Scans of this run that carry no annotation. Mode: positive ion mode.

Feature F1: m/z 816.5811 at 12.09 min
M/Z: 799.4341; 541.3300; 327.2103; 557.3441; 669.3395; 687.3066; 798.2599; 651.3201; 429.1985; 559.3716
relative abundance: 1.00; 0.61; 0.36; 0.33; 0.29; 0.17; 0.09; 0.09; 0.07; 0.06

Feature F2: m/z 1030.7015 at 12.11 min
M/Z: 755.4769; 541.3524; 771.3985; 883.5615; 1013.5259; 327.2396; 557.2712; 865.4852; 429.2344; 643.3535; 669.3284; 773.5337; 901.5287; 753.4182
relative abundance: 1.00; 0.65; 0.55; 0.41; 0.40; 0.30; 0.25; 0.21; 0.18; 0.18; 0.12; 0.08; 0.06; 0.04

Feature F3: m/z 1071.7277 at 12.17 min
M/Z: 986.1435; 755.4758; 429.5137; 1041.0740; 1049.9326; 1013.4930; 1035.7814; 987.1865; 844.4252; 1062.5687; 771.5190; 1009.1861; 889.5380; 1035.1805
relative abundance: 1.00; 0.60; 0.57; 0.49; 0.47; 0.44; 0.43; 0.32; 0.31; 0.29; 0.28; 0.28; 0.27; 0.27

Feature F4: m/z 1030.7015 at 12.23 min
M/Z: 755.4438; 541.3226; 771.3857; 883.5148; 1013.5149; 327.2226; 557.2406; 865.4581; 429.2044; 643.3336; 669.4309; 773.5542; 901.4983; 753.3665
relative abundance: 1.00; 0.70; 0.59; 0.41; 0.40; 0.32; 0.24; 0.21; 0.20; 0.17; 0.08; 0.07; 0.07; 0.05

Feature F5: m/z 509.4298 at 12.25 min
M/Z: 356.1893; 154.0252; 478.3093; 460.1631; 357.2251
relative abundance: 1.00; 0.26; 0.26; 0.10; 0.06

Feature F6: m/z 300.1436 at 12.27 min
M/Z: 218.2316; 258.2323; 240.3030; 226.1365; 151.0100; 126.1126; 264.1811; 244.2088; 106.0939; 241.1440; 195.1932; 238.2361; 67.0980; 227.0122
relative abundance: 1.00; 0.96; 0.59; 0.40; 0.37; 0.35; 0.33; 0.31; 0.30; 0.23; 0.22; 0.20; 0.19; 0.19

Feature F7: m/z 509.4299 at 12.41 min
M/Z: 356.2336; 478.3504; 154.0631; 491.3926
relative abundance: 1.00; 0.27; 0.25; 0.06

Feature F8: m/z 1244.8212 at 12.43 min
M/Z: 969.5761; 755.4470; 541.3246; 985.4727; 771.3792; 1097.6394; 643.3659; 327.1788; 883.4909; 429.2706; 857.4161; 1079.6476; 557.2491; 1227.7535
relative abundance: 1.00; 0.78; 0.43; 0.39; 0.36; 0.32; 0.24; 0.23; 0.22; 0.19; 0.19; 0.16; 0.15; 0.12

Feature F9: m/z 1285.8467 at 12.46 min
M/Z: 1200.7462; 1228.2346; 1262.8181; 1199.7606; 1169.3796; 806.3525; 969.6396; 1243.9012; 1211.8879; 381.2091; 1224.4885; 1241.9275; 1083.5846; 816.8888
relative abundance: 1.00; 0.57; 0.53; 0.31; 0.28; 0.25; 0.23; 0.18; 0.16; 0.14; 0.14; 0.13; 0.13; 0.13

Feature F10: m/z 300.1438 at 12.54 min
M/Z: 242.3066; 245.0893; 244.2463; 273.0142; 84.1122; 269.2780; 109.0344; 213.1922; 223.1516; 284.0596; 111.1359; 200.0239; 265.2326; 237.2412
relative abundance: 1.00; 0.89; 0.87; 0.85; 0.65; 0.63; 0.57; 0.43; 0.43; 0.42; 0.40; 0.38; 0.36; 0.35

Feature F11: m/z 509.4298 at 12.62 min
M/Z: 356.2518; 154.1481; 478.3537; 357.3042
relative abundance: 1.00; 0.29; 0.28; 0.05

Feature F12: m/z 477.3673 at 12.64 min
M/Z: 460.2835; 459.4087; 419.2155; 392.8813; 107.1355; 392.0435; 417.3217; 468.8562; 360.9471; 359.7327; 356.3886; 290.1403
relative abundance: 1.00; 0.27; 0.10; 0.09; 0.07; 0.06; 0.06; 0.05; 0.05; 0.05; 0.04; 0.04

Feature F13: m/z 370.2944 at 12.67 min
M/Z: 370.2983; 123.0410; 154.0883; 199.0640; 98.1250; 339.2354; 243.0857; 149.1432; 311.3371
relative abundance: 1.00; 0.98; 0.40; 0.30; 0.08; 0.07; 0.06; 0.06; 0.05

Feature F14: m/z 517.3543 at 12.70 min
M/Z: 499.5084; 331.1830; 391.2124; 481.4104; 500.4120; 459.1067; 456.8790; 457.6953; 378.2043; 495.2061; 348.9901; 419.4568; 434.9618; 461.2543
relative abundance: 1.00; 0.73; 0.48; 0.21; 0.21; 0.20; 0.17; 0.17; 0.13; 0.13; 0.12; 0.11; 0.10; 0.10

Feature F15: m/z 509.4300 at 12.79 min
M/Z: 356.3009; 478.3666; 154.0415; 492.4941; 491.5190
relative abundance: 1.00; 0.33; 0.30; 0.06; 0.05

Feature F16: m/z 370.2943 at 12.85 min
M/Z: 282.0433; 123.0665; 154.0394; 281.0365; 199.0731; 300.1213; 147.0045; 217.1960; 98.0278; 150.0140; 148.9764; 81.0187; 299.0919; 147.9789
relative abundance: 1.00; 0.80; 0.43; 0.38; 0.19; 0.13; 0.13; 0.11; 0.10; 0.09; 0.09; 0.08; 0.07; 0.05

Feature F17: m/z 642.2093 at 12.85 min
M/Z: 355.0693; 237.0798; 281.0516; 285.0091; 341.0128; 266.9984; 255.2325; 359.0253; 299.0609; 467.9185; 106.8976; 147.1478; 123.9179; 119.9461
relative abundance: 1.00; 0.40; 0.28; 0.26; 0.12; 0.12; 0.12; 0.11; 0.10; 0.10; 0.08; 0.07; 0.07; 0.06

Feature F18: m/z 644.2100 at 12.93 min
M/Z: 595.1752; 357.1042; 373.1450; 372.0811; 447.0640; 355.0836; 371.1761; 627.4909; 459.4300; 609.2260; 445.1918; 579.1986; 594.5157; 356.1482
relative abundance: 1.00; 0.42; 0.34; 0.28; 0.26; 0.26; 0.20; 0.20; 0.18; 0.16; 0.12; 0.11; 0.11; 0.10

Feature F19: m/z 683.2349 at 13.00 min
M/Z: 625.5411; 665.6690; 623.4878; 599.1399; 416.3642; 598.2710; 622.7339; 559.3940; 664.8701; 666.6138; 558.6026; 427.1815; 595.0132; 531.1780
relative abundance: 1.00; 0.49; 0.34; 0.32; 0.26; 0.24; 0.20; 0.19; 0.18; 0.17; 0.17; 0.14; 0.13; 0.12

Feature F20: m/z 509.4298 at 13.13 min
M/Z: 356.2285; 154.0608; 478.3018; 492.3415; 491.3025
relative abundance: 1.00; 0.30; 0.28; 0.19; 0.05

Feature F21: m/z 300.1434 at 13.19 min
M/Z: 283.2393; 242.1882; 282.2249; 170.1621; 240.1225; 258.0722; 108.0235; 81.0290; 193.2281; 130.0318; 240.8936; 226.2037; 255.0596; 98.1115
relative abundance: 1.00; 0.73; 0.68; 0.52; 0.34; 0.29; 0.23; 0.21; 0.17; 0.17; 0.16; 0.14; 0.11; 0.10

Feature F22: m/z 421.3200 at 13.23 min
M/Z: 127.0291; 128.0823; 277.1180; 276.1735; 295.1610; 85.0782; 275.1598; 294.1998; 129.0883; 86.0480; 148.9828; 150.0699; 293.3109; 151.0689
relative abundance: 1.00; 0.94; 0.92; 0.91; 0.63; 0.63; 0.44; 0.40; 0.23; 0.23; 0.19; 0.15; 0.14; 0.06

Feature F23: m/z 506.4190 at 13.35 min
M/Z: 252.2665; 131.1530; 409.8891; 195.8644; 122.8603; 359.7039; 493.0931; 390.3972; 335.9351; 289.9774; 402.7492; 133.9259; 402.7273
relative abundance: 1.00; 0.80; 0.79; 0.78; 0.77; 0.74; 0.74; 0.72; 0.72; 0.69; 0.67; 0.65; 0.63

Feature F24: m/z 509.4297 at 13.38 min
M/Z: 356.2617; 154.0799; 478.3599; 451.3158; 357.1609
relative abundance: 1.00; 0.31; 0.29; 0.06; 0.06

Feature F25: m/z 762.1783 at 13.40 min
M/Z: 534.9697; 149.0443; 221.0832; 184.0728; 460.9492; 147.0657; 400.9817; 281.0481; 414.0350; 95.0470; 642.3963; 164.9194; 157.1204; 592.4221
relative abundance: 1.00; 0.43; 0.36; 0.29; 0.27; 0.21; 0.16; 0.08; 0.08; 0.08; 0.07; 0.07; 0.07; 0.07

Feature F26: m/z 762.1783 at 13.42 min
M/Z: 727.0562; 710.9559; 726.4423
relative abundance: 1.00; 0.57; 0.22

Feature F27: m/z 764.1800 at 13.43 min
M/Z: 536.9677; 149.0444; 184.0731; 535.9721; 221.0834; 462.9497; 147.0652; 534.9678; 120.9665; 337.2726; 428.2545; 464.9687; 746.4344; 402.9802
relative abundance: 1.00; 0.64; 0.49; 0.41; 0.34; 0.32; 0.32; 0.23; 0.22; 0.21; 0.21; 0.20; 0.17; 0.17

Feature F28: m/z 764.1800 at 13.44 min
M/Z: 729.0688; 712.9785; 728.3702
relative abundance: 1.00; 0.68; 0.28

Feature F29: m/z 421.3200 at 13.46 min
M/Z: 277.1530; 276.1694; 127.0362; 128.0784; 295.1994; 85.0513; 294.2172; 275.2829; 148.9145; 149.9543; 86.0936; 71.0780; 129.1626; 150.9687
relative abundance: 1.00; 0.86; 0.82; 0.61; 0.44; 0.36; 0.36; 0.36; 0.24; 0.19; 0.19; 0.18; 0.17; 0.11

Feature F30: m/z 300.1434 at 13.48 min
M/Z: 283.2487; 271.2481; 201.0948; 292.2408; 80.9121; 200.1581; 170.1185; 258.2815; 259.0322
relative abundance: 1.00; 0.20; 0.18; 0.17; 0.14; 0.08; 0.07; 0.05; 0.05

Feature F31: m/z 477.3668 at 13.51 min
M/Z: 460.2138; 459.4042; 468.0361; 461.2814; 392.1947; 305.2618; 417.0553; 441.3032; 376.0437; 123.0822; 450.1475; 433.4848; 147.0549; 419.3961
relative abundance: 1.00; 0.94; 0.35; 0.34; 0.28; 0.20; 0.19; 0.15; 0.12; 0.11; 0.11; 0.11; 0.08; 0.07

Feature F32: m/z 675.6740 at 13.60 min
M/Z: 184.0730; 185.0766; 186.0775
relative abundance: 1.00; 0.29; 0.12

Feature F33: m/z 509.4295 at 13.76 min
M/Z: 356.2534; 154.0454; 478.3276; 357.2610
relative abundance: 1.00; 0.33; 0.33; 0.08

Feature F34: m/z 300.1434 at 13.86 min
M/Z: 283.2737; 258.2185; 254.2162; 84.0258; 282.2375; 106.0207; 213.9787; 199.1224; 232.0723; 272.2770; 214.9316; 140.1696; 173.8065
relative abundance: 1.00; 0.33; 0.21; 0.19; 0.17; 0.17; 0.14; 0.11; 0.10; 0.08; 0.07; 0.06; 0.05

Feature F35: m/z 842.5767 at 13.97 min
M/Z: 757.4974; 824.4604; 784.3614; 722.5221; 782.5536; 798.0828; 779.8264; 806.3240; 783.4387; 463.1257; 705.8444; 485.2843; 819.5063; 706.5844
relative abundance: 1.00; 0.43; 0.33; 0.23; 0.15; 0.14; 0.12; 0.11; 0.11; 0.09; 0.08; 0.08; 0.07; 0.07

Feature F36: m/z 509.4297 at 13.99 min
M/Z: 356.2786; 478.4430; 154.0599; 357.3072
relative abundance: 1.00; 0.32; 0.30; 0.06

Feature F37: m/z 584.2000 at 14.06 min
M/Z: 237.0791; 239.0756; 238.0797; 313.0950; 311.0972
relative abundance: 1.00; 0.53; 0.33; 0.07; 0.05

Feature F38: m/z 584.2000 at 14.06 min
M/Z: 535.1073; 237.0937; 239.0593; 238.1118; 534.2766; 373.0644
relative abundance: 1.00; 0.22; 0.15; 0.10; 0.09; 0.05

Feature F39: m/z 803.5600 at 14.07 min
M/Z: 219.1105; 220.1212; 786.3942; 221.1049; 785.4862; 730.3013; 203.0544; 204.0792
relative abundance: 1.00; 0.77; 0.30; 0.18; 0.10; 0.10; 0.08; 0.06

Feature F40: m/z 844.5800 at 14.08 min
M/Z: 785.5508; 726.4754; 520.4794; 626.1441; 826.4830; 590.4444; 550.3894; 825.5750; 502.5472; 768.2516; 584.7249; 786.3495; 588.1608; 703.1119
relative abundance: 1.00; 0.84; 0.77; 0.54; 0.40; 0.31; 0.31; 0.30; 0.28; 0.24; 0.23; 0.22; 0.22; 0.20

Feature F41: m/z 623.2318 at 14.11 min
M/Z: 313.2986; 367.3299; 169.0945; 143.1584; 222.9543; 605.4876; 199.1800; 183.1950; 209.0556; 131.0459; 141.1460; 211.1933; 155.1757; 171.1420
relative abundance: 1.00; 0.21; 0.19; 0.19; 0.18; 0.18; 0.15; 0.14; 0.12; 0.12; 0.11; 0.11; 0.11; 0.10

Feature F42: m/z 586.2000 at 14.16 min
M/Z: 537.0103; 239.0668; 237.0437; 238.0848; 240.0930; 241.0828
relative abundance: 1.00; 0.20; 0.12; 0.07; 0.05; 0.04

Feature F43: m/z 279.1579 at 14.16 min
M/Z: 149.0232
relative abundance: 1.00

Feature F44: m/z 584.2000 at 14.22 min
M/Z: 237.0792; 239.0756; 238.0798; 313.0958; 311.0974
relative abundance: 1.00; 0.55; 0.30; 0.06; 0.05

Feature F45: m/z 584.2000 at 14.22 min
M/Z: 535.0103; 236.9707; 238.9961; 237.9988; 373.0684
relative abundance: 1.00; 0.21; 0.16; 0.10; 0.05

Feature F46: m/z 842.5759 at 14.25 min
M/Z: 757.3195; 722.4074; 779.5117; 621.1528; 806.2546; 762.5881; 724.1125; 184.0613; 680.6371; 659.3679; 746.7567; 784.4595; 242.0184; 783.5056
relative abundance: 1.00; 0.65; 0.43; 0.38; 0.37; 0.36; 0.29; 0.26; 0.24; 0.22; 0.22; 0.21; 0.21; 0.18

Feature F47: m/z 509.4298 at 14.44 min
M/Z: 356.2383; 478.3277; 154.0682; 123.1420
relative abundance: 1.00; 0.34; 0.25; 0.05

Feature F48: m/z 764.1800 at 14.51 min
M/Z: 184.0726; 536.9645; 746.4006; 369.7488; 436.4785; 652.0407; 537.1428; 414.3217; 387.9947; 138.0533; 200.1655; 295.2650; 271.1158; 172.9816
relative abundance: 1.00; 0.57; 0.29; 0.24; 0.22; 0.21; 0.20; 0.19; 0.18; 0.18; 0.17; 0.17; 0.17; 0.17

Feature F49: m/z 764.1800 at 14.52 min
M/Z: 746.8823; 729.0918; 657.0535; 713.0488; 656.4133; 624.9870; 745.4768; 704.3708
relative abundance: 1.00; 0.20; 0.18; 0.09; 0.07; 0.06; 0.06; 0.04

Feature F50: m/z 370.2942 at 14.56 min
M/Z: 123.0383; 154.1169; 199.1739; 217.0485; 339.1661; 81.0347; 98.0953; 311.2130; 233.2165; 148.9799
relative abundance: 1.00; 0.36; 0.23; 0.14; 0.12; 0.11; 0.08; 0.05; 0.04; 0.04

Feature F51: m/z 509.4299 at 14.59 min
M/Z: 356.2541; 478.3590; 154.0409; 491.4664
relative abundance: 1.00; 0.27; 0.25; 0.04

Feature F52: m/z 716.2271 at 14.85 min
M/Z: 355.0694; 237.0791; 341.0174; 281.0507; 359.0280; 429.0882; 285.0092; 266.9984; 223.0633; 299.0610; 149.0444; 225.0422; 221.0840; 147.0653
relative abundance: 1.00; 0.62; 0.53; 0.28; 0.26; 0.18; 0.17; 0.16; 0.16; 0.14; 0.11; 0.08; 0.06; 0.04

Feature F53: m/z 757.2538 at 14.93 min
M/Z: 697.4258; 698.5751; 696.4725; 669.4319; 535.0339; 616.4959; 704.4219; 738.5770; 608.1577; 699.3860; 675.0981; 670.9025; 633.5103; 584.4800
relative abundance: 1.00; 0.71; 0.49; 0.47; 0.39; 0.38; 0.34; 0.34; 0.29; 0.27; 0.27; 0.26; 0.25; 0.21

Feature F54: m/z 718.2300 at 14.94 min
M/Z: 669.0802; 431.0751; 683.1082; 430.0845; 429.1563; 447.0805; 373.1070; 371.1852; 446.1166; 355.1557; 357.0883; 653.1323; 372.2356; 667.4769
relative abundance: 1.00; 0.75; 0.59; 0.38; 0.33; 0.31; 0.24; 0.19; 0.17; 0.14; 0.13; 0.13; 0.11; 0.10

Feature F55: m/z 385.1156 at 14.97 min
M/Z: 281.0509; 297.0456; 299.0612; 385.1165; 163.0604; 149.0447; 147.0655; 181.0708
relative abundance: 1.00; 0.71; 0.47; 0.47; 0.35; 0.32; 0.17; 0.05

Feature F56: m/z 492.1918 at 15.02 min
M/Z: 236.9915; 311.0858; 385.0776; 475.1241; 474.4691; 371.0241
relative abundance: 1.00; 0.12; 0.11; 0.07; 0.06; 0.05

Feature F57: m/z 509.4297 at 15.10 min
M/Z: 356.2600; 154.0474; 478.3535
relative abundance: 1.00; 0.32; 0.31

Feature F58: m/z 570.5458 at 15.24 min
M/Z: 272.2075; 225.1042; 254.2598; 328.2515; 134.9532; 553.3352; 496.4210; 271.3077; 123.0963; 148.9796; 121.0675; 137.0314; 371.1028; 552.5577
relative abundance: 1.00; 0.48; 0.18; 0.14; 0.14; 0.13; 0.13; 0.08; 0.07; 0.06; 0.06; 0.06; 0.06; 0.05

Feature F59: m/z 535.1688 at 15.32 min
M/Z: 516.4028; 517.4141; 448.2761; 477.3152; 262.2213; 409.1135; 447.3044; 527.4656; 475.3595; 518.3542; 443.1718; 279.2976; 504.4104; 474.4833
relative abundance: 1.00; 0.67; 0.32; 0.24; 0.11; 0.10; 0.10; 0.09; 0.09; 0.09; 0.08; 0.08; 0.08; 0.07

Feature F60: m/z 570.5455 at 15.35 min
M/Z: 272.2834; 225.1725; 254.2673; 514.3542; 496.4697; 328.3339; 134.9835; 148.9969; 271.3283; 123.0449; 137.0459; 121.0085; 207.0632; 151.1413
relative abundance: 1.00; 0.48; 0.19; 0.14; 0.11; 0.11; 0.10; 0.08; 0.07; 0.06; 0.05; 0.05; 0.04; 0.04

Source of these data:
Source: Homo sapiens
Mass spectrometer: LTQ Velos ETD
Study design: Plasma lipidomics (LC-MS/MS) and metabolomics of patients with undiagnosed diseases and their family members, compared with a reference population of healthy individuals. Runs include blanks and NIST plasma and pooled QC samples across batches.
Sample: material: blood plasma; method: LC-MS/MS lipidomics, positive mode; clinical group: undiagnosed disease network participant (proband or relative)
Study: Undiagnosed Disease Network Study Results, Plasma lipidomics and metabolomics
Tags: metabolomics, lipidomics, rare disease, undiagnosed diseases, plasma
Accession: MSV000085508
